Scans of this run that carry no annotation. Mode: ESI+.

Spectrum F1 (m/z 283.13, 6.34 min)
122.904|2 144.991|2 147.054|3 167.154|3 181.157|3 183.132|4 190.011|2 193.207|2 194.978|4 196.171|3
203.062|2 205.147|2 208.185|3 209.059|4 210.169|4 211.271|2 218.964|2 220.160|2 221.164|3 223.114|7
235.906|3 237.066|19 238.094|7 239.063|15 240.098|3 247.124|7 248.108|2 251.111|7 254.114|4 255.038|4
256.106|2 264.112|17 265.069|100 266.011|29 274.094|3 274.718|3

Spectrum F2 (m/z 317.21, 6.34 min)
116.073|2 162.060|6 208.111|3 216.012|2 225.955|7 227.055|3 229.249|3 230.106|5 231.053|3 235.203|4
236.107|2 240.285|3 241.085|3 243.069|3 244.123|3 245.083|3 246.085|4 249.154|2 253.115|10 255.177|7
256.052|3 257.165|4 258.188|9 261.179|4 271.178|11 272.130|7 273.090|22 274.069|9 281.066|14 282.160|5
285.955|3 287.253|3 289.148|11 299.071|100 300.099|32 308.918|3

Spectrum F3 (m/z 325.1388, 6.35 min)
183.090|1 184.032|1 191.017|2 212.171|3 221.104|1 222.256|1 227.147|2 228.093|1 236.286|1 247.192|4
249.175|2 252.184|2 252.888|1 255.788|1 261.185|3 262.191|1 263.138|7 264.191|2 265.148|6 266.268|2
268.162|31 269.097|22 271.274|2 272.169|2 279.085|15 280.069|5 281.206|13 283.113|2 289.091|7 289.838|1
293.108|6 297.099|3 306.207|4 307.071|100 308.076|15 316.261|2

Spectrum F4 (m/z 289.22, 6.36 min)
109.064|5 113.924|22 144.075|5 150.984|3 176.077|9 183.030|4 190.050|4 198.065|43 202.009|3 204.189|4
212.119|8 214.020|3 215.140|3 217.119|3 225.184|3 228.098|4 229.205|4 230.040|38 230.900|6 232.099|3
233.074|3 242.927|16 244.144|17 245.016|16 246.210|6 247.121|4 253.051|6 256.950|5 259.176|4 261.168|9
261.926|5 271.006|100 272.086|44 273.090|3 275.206|3 280.022|5

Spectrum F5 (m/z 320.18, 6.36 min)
134.020|2 150.079|3 176.092|5 190.988|2 202.196|2 206.066|6 218.069|3 218.787|3 230.058|5 232.001|4
233.254|2 234.168|3 246.069|3 248.209|4 256.260|4 257.061|5 258.162|11 259.152|4 260.164|8 261.191|5
262.187|2 266.074|3 274.131|17 274.924|8 276.166|23 277.091|5 284.080|11 285.058|3 288.151|3 290.286|2
291.167|2 292.147|10 302.137|100 303.029|24 310.977|2 311.740|4

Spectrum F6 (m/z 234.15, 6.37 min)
71.913|2 95.869|4 120.960|2 132.999|4 146.136|2 147.067|2 160.030|8 161.154|6 162.097|3 163.198|2
164.044|2 169.994|3 171.155|3 173.128|3 174.144|11 175.108|11 176.103|3 178.177|6 188.099|21 189.104|4
190.130|11 191.099|10 192.139|30 193.074|3 198.210|6 202.050|2 204.061|3 205.197|4 206.120|15 214.204|2
216.109|100 217.077|26 219.159|7 222.177|3 225.287|5 232.224|2

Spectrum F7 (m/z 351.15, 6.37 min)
176.052|4 218.050|1 219.138|2 228.957|3 234.179|1 245.887|2 251.093|2 260.990|2 270.202|2 271.169|2
272.099|1 274.090|1 276.291|2 277.098|1 280.177|2 287.059|2 288.066|3 289.099|8 290.189|14 291.170|5
292.190|4 304.195|3 305.223|10 306.147|6 307.061|11 308.162|3 315.109|4 316.065|3 319.060|4 322.183|1
323.175|3 324.205|2 332.182|10 333.148|100 334.141|19 341.986|2

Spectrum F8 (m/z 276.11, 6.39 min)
122.043|2 146.050|2 162.159|2 172.135|2 174.144|3 186.125|2 187.148|3 188.059|3 189.066|3 190.031|2
191.210|4 192.087|3 198.113|3 202.082|5 203.100|3 204.138|2 206.176|5 212.153|5 214.044|7 216.043|9
217.011|6 229.253|3 230.097|22 231.222|6 232.074|22 233.109|7 240.022|5 241.040|3 244.121|5 244.806|3
246.161|4 248.117|11 257.098|8 258.086|100 259.009|16 260.891|4

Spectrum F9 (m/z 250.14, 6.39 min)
100.043|7 108.008|2 135.154|3 136.069|2 142.066|2 159.980|4 162.144|2 164.066|5 166.064|2 176.137|4
177.146|3 178.029|5 187.052|2 187.978|4 190.201|9 192.113|3 194.059|3 203.060|2 204.115|19 205.005|11
206.189|19 207.221|5 208.081|9 209.197|2 214.203|2 215.045|5 218.164|7 219.242|4 220.109|4 221.185|2
222.056|6 231.174|15 232.004|100 233.033|16 235.085|2 241.775|3

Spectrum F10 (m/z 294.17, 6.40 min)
148.091|2 150.081|9 174.189|2 178.196|3 179.189|2 189.143|3 193.190|2 205.138|2 206.056|3 216.074|2
220.084|6 221.134|2 222.052|5 224.243|3 230.096|3 231.128|2 232.079|8 233.067|3 234.054|10 235.024|2
236.199|3 238.120|2 248.101|18 249.047|8 250.134|12 251.042|3 251.912|2 258.149|10 259.139|2 262.029|5
265.159|2 266.035|5 275.179|8 276.044|100 277.170|24 294.166|30

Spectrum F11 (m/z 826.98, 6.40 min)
301.207|8 329.202|6 369.987|8 389.281|6 394.227|10 415.181|17 426.312|7 493.310|9 559.030|7 617.849|8
624.700|6 632.339|12 679.281|16 704.600|10 719.751|14 727.317|9 729.466|12 737.424|11 739.118|6 741.307|13
745.092|8 747.132|12 756.729|8 758.985|22 764.192|20 765.306|49 774.240|10 782.131|13 783.261|12 790.077|15
790.614|6 791.367|9 793.985|27 808.236|100 809.048|83 810.075|27

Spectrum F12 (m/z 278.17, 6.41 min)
162.113|2 163.130|2 173.139|1 174.011|2 175.966|2 177.225|2 177.946|3 188.215|2 202.110|3 203.129|2
204.053|6 204.989|2 205.877|2 216.147|12 217.149|4 218.100|8 219.070|3 220.122|4 221.175|2 222.105|2
231.201|2 232.127|17 233.091|3 234.124|19 235.199|4 236.218|2 242.093|2 243.025|1 246.053|8 247.275|2
250.103|5 260.085|100 261.177|21 263.267|2 269.143|5 269.699|3

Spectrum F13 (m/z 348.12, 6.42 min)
157.018|4 181.100|9 199.156|5 214.229|3 225.021|5 226.063|4 227.015|10 242.179|5 244.147|5 246.079|4
262.183|4 274.172|4 275.237|5 276.254|3 284.165|6 285.211|3 286.212|8 287.155|4 288.099|16 289.169|4
290.107|3 302.125|18 303.114|12 304.120|54 305.068|10 306.118|8 311.199|5 312.054|12 313.030|7 316.276|5
319.244|3 320.075|7 329.076|25 330.140|100 331.039|35 338.745|3

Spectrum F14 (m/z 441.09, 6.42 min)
277.291|2 281.096|2 282.237|2 285.172|2 294.323|2 297.215|2 323.944|2 327.127|3 342.326|3 353.322|2
359.101|3 366.118|2 376.093|2 377.147|6 378.217|4 379.189|4 380.113|3 382.115|3 387.079|3 394.170|3
395.044|6 396.254|10 397.173|7 404.102|5 405.037|13 406.129|2 408.321|2 409.885|3 410.860|2 411.707|2
413.833|2 418.254|2 422.151|44 423.142|100 424.041|14 431.773|2

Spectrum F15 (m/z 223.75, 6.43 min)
85.928|2 95.989|2 109.992|2 118.114|2 133.082|2 136.960|2 138.078|2 147.030|5 148.166|3 149.050|3
150.026|7 151.069|3 153.107|2 162.959|10 163.997|13 165.154|7 166.110|4 167.192|2 168.019|2 176.995|23
178.138|18 179.060|9 180.068|8 181.227|3 182.096|5 188.060|14 189.002|3 192.080|4 195.042|6 196.213|6
200.060|2 202.165|2 205.089|62 206.026|100 207.041|19 215.204|3

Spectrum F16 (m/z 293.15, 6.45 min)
150.040|2 164.105|2 177.064|2 192.161|2 193.229|2 204.894|2 214.978|2 218.246|1 218.979|2 221.095|1
228.929|3 230.074|3 230.941|11 232.175|4 233.132|6 234.155|3 235.151|3 238.198|2 243.100|2 245.281|2
246.082|2 247.085|12 248.015|9 249.032|13 250.228|2 250.959|2 257.053|3 258.126|3 261.086|8 262.999|3
264.290|2 265.016|7 274.092|8 275.021|100 276.062|20 283.706|2

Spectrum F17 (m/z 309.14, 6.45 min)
123.005|2 176.045|2 206.221|4 207.920|3 221.197|2 223.156|3 230.251|2 232.114|3 234.072|2 235.260|3
236.217|3 244.251|2 245.129|5 246.155|3 247.129|9 248.200|7 249.064|8 250.198|2 252.160|2 261.213|2
262.106|6 263.067|13 264.126|11 265.074|13 266.220|2 267.061|2 273.119|15 274.058|3 277.152|4 281.066|5
282.052|2 286.331|2 290.147|25 291.057|100 292.060|24 300.328|3

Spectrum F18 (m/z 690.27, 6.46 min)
365.258|3 387.968|3 394.085|3 421.055|2 427.345|2 440.502|2 461.351|3 463.762|3 489.143|2 518.976|4
521.196|2 526.048|3 538.969|2 542.097|10 556.888|4 575.114|2 584.346|4 588.075|4 601.230|3 607.981|3
610.156|3 624.450|7 636.521|6 644.186|4 645.170|7 646.282|7 654.050|8 654.890|12 656.981|3 658.247|2
668.144|3 671.331|19 672.024|100 672.975|15 673.589|2 680.640|13

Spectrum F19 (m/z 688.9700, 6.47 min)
233.154|7 294.151|6 317.175|6 367.035|9 473.299|5 487.017|10 542.721|11 564.393|6 575.198|6 595.035|13
600.265|15 608.061|18 611.159|17 612.473|7 613.154|6 614.154|7 621.223|7 624.548|17 626.411|7 627.302|15
634.903|8 641.732|5 643.147|25 644.233|25 645.179|38 651.770|23 652.497|31 653.341|9 654.044|8 655.113|6
657.320|16 669.573|6 670.103|77 670.647|64 671.179|100 679.061|18

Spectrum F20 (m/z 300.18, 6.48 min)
121.078|3 149.028|5 167.104|3 200.232|2 202.125|3 207.993|2 212.134|2 217.949|2 220.199|2 221.167|2
225.190|3 226.094|4 228.051|2 229.099|2 230.080|3 236.246|3 238.199|5 239.208|2 240.086|61 241.049|4
243.144|2 250.001|2 253.242|4 254.138|10 255.102|9 256.118|27 257.120|3 264.108|10 265.110|2 268.121|7
272.211|6 281.278|6 282.102|100 283.069|24 290.348|3 291.101|6

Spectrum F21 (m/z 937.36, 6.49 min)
336.885|29 368.230|43 403.185|23 428.903|22 438.253|18 441.334|27 445.995|17 455.078|20 458.061|16 479.548|10
550.083|20 611.867|14 615.315|35 617.441|7 656.238|21 708.216|11 745.776|8 753.369|73 777.613|7 796.037|50
804.477|8 812.241|44 835.535|7 846.924|19 861.251|27 875.078|13 893.181|20 900.192|15 900.939|58 901.972|31
902.873|73 905.367|16 918.193|50 918.857|100 919.510|57 922.953|43

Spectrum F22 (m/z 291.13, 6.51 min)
144.089|2 173.144|2 176.150|2 187.159|2 192.129|1 202.138|2 203.081|2 204.114|3 213.042|2 216.240|2
217.191|2 218.239|2 219.188|3 227.196|1 229.129|13 230.162|6 231.094|6 232.180|6 233.140|3 244.272|3
245.115|11 246.015|6 247.180|14 248.173|2 249.278|2 255.211|2 256.032|2 259.189|5 260.098|2 261.108|2
263.167|8 272.122|23 273.074|100 274.114|14 275.067|1 282.115|3

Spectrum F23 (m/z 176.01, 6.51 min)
74.917|1 84.083|1 88.911|5 94.047|2 101.051|3 105.035|1 107.058|10 113.979|15 118.950|2 121.875|9
125.868|1 127.130|2 129.999|52 131.096|9 133.117|7 134.000|12 134.909|18 139.982|8 144.124|3 145.038|5
146.062|6 146.957|12 148.138|46 151.038|3 153.140|3 156.958|13 158.060|100 159.050|35 161.205|5 165.929|28
167.023|36

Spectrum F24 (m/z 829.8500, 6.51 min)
299.079|14 324.740|15 398.048|21 430.308|14 433.158|23 450.404|21 457.405|17 481.285|14 504.003|22 517.325|17
526.306|27 531.170|34 557.159|13 593.890|15 633.147|30 635.735|47 718.237|17 727.251|25 739.157|34 741.315|18
748.052|43 749.431|17 765.994|16 767.227|16 768.098|53 784.026|22 785.368|97 786.138|35 793.742|79 794.888|18
807.547|27 809.153|17 810.791|78 811.302|100 812.108|25 812.982|15

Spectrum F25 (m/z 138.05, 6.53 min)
68.969|2 70.038|5 71.976|7 82.030|20 82.874|5 95.081|20 96.036|91 96.961|23 98.049|12 104.065|6
108.116|19 109.049|8 109.915|100 111.056|28 119.970|50 120.966|37

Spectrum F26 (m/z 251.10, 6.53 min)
138.052|1 152.017|4 163.096|1 164.023|1 175.075|2 190.145|1 191.108|2 192.194|3 204.218|1 205.121|3
206.136|4 207.077|6 208.163|2 209.179|2 215.133|4 219.073|4 220.241|1 222.022|1 223.042|2 232.139|38
233.093|100 234.117|8

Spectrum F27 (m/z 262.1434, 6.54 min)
173.128|1 175.107|2 176.106|1 177.061|2 178.144|1 190.070|3 191.144|2 201.237|4 202.205|2 203.059|4
204.199|3 212.933|2 213.827|2 217.075|9 218.046|1 219.128|6 220.097|2 220.934|3 222.037|2 227.107|2
229.183|1 231.026|2 233.043|3 234.286|2 235.076|4 239.981|2 244.116|27 245.095|100 246.049|11 253.806|5

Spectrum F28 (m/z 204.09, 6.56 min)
110.977|2 120.079|1 121.917|2 125.170|1 125.873|38 127.044|2 134.045|1 137.898|8 139.863|3 141.948|1
143.886|6 148.010|3 150.041|1 153.986|1 157.966|6 159.010|2 161.969|14 163.973|2 168.052|29 169.162|1
171.989|5 176.028|9 185.957|100 187.098|7 189.057|3

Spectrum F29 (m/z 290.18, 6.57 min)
129.022|4 138.171|3 167.889|8 185.965|14 190.220|6 202.170|4 204.181|3 212.124|3 214.183|3 215.913|8
217.017|2 218.250|2 219.095|2 222.027|2 226.160|4 227.095|2 228.225|4 229.177|3 230.135|10 231.080|5
232.069|3 244.034|20 245.052|10 246.043|21 247.096|8 248.032|5 254.071|5 255.054|5 258.104|4 258.885|3
262.150|5 271.270|2 272.083|100 272.979|40 275.073|3 280.777|4

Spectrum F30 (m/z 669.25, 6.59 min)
386.094|4 394.400|3 464.144|4 472.040|4 477.654|7 503.296|5 509.033|3 512.143|3 523.188|5 552.942|3
553.869|3 554.401|3 564.447|5 567.178|3 582.151|4 584.099|3 597.015|3 598.434|3 607.308|8 614.636|3
619.571|3 623.034|8 625.088|25 626.279|5 632.180|4 633.106|17 634.193|9 637.177|4 637.698|3 640.116|3
641.353|3 650.434|4 651.092|100 652.127|20 653.392|3 654.727|3

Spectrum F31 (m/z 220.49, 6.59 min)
108.061|5 134.098|3 134.982|2 136.132|2 145.860|3 147.973|2 149.968|2 151.147|2 152.056|2 158.160|2
158.938|3 160.027|18 161.138|7 162.081|4 163.069|2 164.076|9 165.114|3 174.028|25 175.099|14 175.994|17
177.059|12 177.979|20 179.064|10 180.045|3 184.175|4 189.214|4 190.085|4 191.127|5 192.117|15 193.159|9
202.003|100 203.072|68 204.078|10 205.114|9 206.111|2 211.000|8

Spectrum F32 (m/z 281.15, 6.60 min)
120.103|3 135.980|3 162.032|10 163.017|34 165.020|2 166.058|2 175.083|2 178.097|2 181.061|23 192.168|3
193.206|2 194.964|2 203.109|2 217.110|2 219.220|6 220.126|3 221.110|4 222.069|3 233.071|2 234.271|2
235.158|13 236.220|6 237.050|5 238.015|4 244.109|3 245.103|9 246.061|2 249.096|5 250.239|3 253.079|5
258.187|2 259.043|4 262.122|14 263.087|100 264.105|22 272.200|4

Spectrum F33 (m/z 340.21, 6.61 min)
180.150|2 201.999|2 212.173|2 227.088|2 236.046|3 237.879|1 238.832|2 245.288|2 248.117|2 249.171|2
250.251|2 254.285|1 260.206|2 262.015|3 266.141|3 267.098|1 268.106|1 275.906|2 277.098|2 278.033|5
280.150|7 281.055|5 286.164|2 294.121|11 295.192|6 296.114|10 297.015|2 298.215|2 304.161|20 308.074|4
310.045|3 312.062|4 322.060|100 323.170|24 330.670|2 331.232|3

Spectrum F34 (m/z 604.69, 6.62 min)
252.053|3 295.128|3 397.132|2 401.289|3 436.056|4 487.006|4 500.132|3 501.215|3 502.421|4 506.133|6
512.080|4 514.161|3 518.039|3 524.146|4 526.362|4 540.943|5 542.226|13 543.346|13 544.273|5 545.311|4
550.714|3 558.153|4 559.283|4 560.137|17 561.285|13 568.275|21 569.153|22 572.086|7 576.335|7 577.168|8
582.814|3 586.154|100 587.206|90 588.121|4 590.489|3 595.378|16

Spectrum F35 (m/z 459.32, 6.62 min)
265.280|2 276.235|2 309.086|3 326.165|3 328.015|2 342.112|2 354.153|2 360.278|3 363.172|2 370.328|3
372.128|3 379.296|4 383.111|2 385.166|2 397.197|5 398.185|9 399.162|9 400.132|3 405.061|3 413.118|12
414.178|7 415.138|19 416.155|11 417.271|2 423.129|18 424.042|10 424.821|4 427.071|6 428.100|4 430.461|2
431.218|5 440.327|3 441.095|100 442.128|41 443.190|7 449.683|3

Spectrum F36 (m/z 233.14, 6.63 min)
124.123|1 129.954|2 145.123|2 148.149|2 149.066|1 154.076|2 159.138|3 159.968|3 161.067|2 162.159|2
171.070|5 172.056|1 173.043|3 174.071|5 175.173|4 176.017|3 177.066|5 187.098|17 187.942|12 189.133|9
190.014|8 190.943|6 191.939|3 197.166|4 198.206|2 201.026|13 202.019|73 202.967|3 204.112|5 205.086|27
206.122|2 215.047|100 216.046|29 217.173|3 218.231|2 224.200|3

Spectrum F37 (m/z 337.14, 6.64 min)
150.043|2 161.029|1 205.108|3 214.024|2 218.251|2 220.109|2 221.024|2 223.165|2 232.232|2 233.199|4
247.245|2 248.052|2 249.117|2 265.218|2 273.111|5 275.020|3 276.275|1 277.086|6 278.013|2 278.992|2
280.167|2 283.115|2 291.034|9 292.112|5 293.126|14 294.288|2 301.131|11 301.989|4 304.338|2 305.155|6
308.297|2 309.180|2 318.258|4 319.077|100 320.103|24 328.276|3

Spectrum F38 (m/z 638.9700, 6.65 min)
267.980|3 366.061|2 369.214|3 424.051|2 431.339|3 433.750|3 446.988|6 475.323|3 519.350|3 521.310|6
557.168|6 557.952|3 558.713|6 574.898|3 576.144|4 577.295|6 584.457|3 585.145|3 592.994|5 594.225|16
595.096|15 596.285|3 600.547|3 601.950|8 602.541|10 603.134|5 603.636|3 604.205|8 606.067|5 606.896|3
608.224|4 620.196|75 621.100|100 622.380|8 629.440|22 630.602|4

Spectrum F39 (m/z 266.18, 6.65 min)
138.061|1 156.988|1 158.845|2 164.059|2 168.186|1 178.008|8 179.985|2 184.998|1 189.929|1 192.072|2
194.174|1 194.957|2 202.946|3 204.122|5 206.166|7 207.000|2 208.046|3 210.030|1 216.113|1 220.125|9
220.950|4 222.041|9 224.021|2 230.128|8 231.045|3 234.090|5 234.901|2 237.249|2 238.191|6 248.068|100
249.035|16 257.229|3

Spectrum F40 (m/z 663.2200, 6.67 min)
315.117|4 437.264|6 455.534|5 474.085|7 499.447|5 502.154|4 530.894|4 533.306|3 538.703|5 541.092|4
542.166|3 548.322|4 566.050|5 572.198|4 573.342|5 583.119|19 590.193|4 598.688|3 601.387|8 602.299|4
609.423|4 610.381|4 617.237|7 618.253|19 619.106|18 620.392|4 627.001|26 627.896|8 630.438|8 644.185|41
645.110|100 646.153|33 647.296|4 650.599|5 653.738|5 654.831|8

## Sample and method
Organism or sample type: Ircinia campana
MS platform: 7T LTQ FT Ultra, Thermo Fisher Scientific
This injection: material: seawater dissolved organic matter extract; setting: near-shore hard bottom reef; method: reverse phase LC, positive ESI, FT-ICR; treatment: inhalant reef water
Title: MetaboLights MTBLS281 - GNPS Sponge exhalent seawater contains a unique chemical profile of dissolved organic matter
Repository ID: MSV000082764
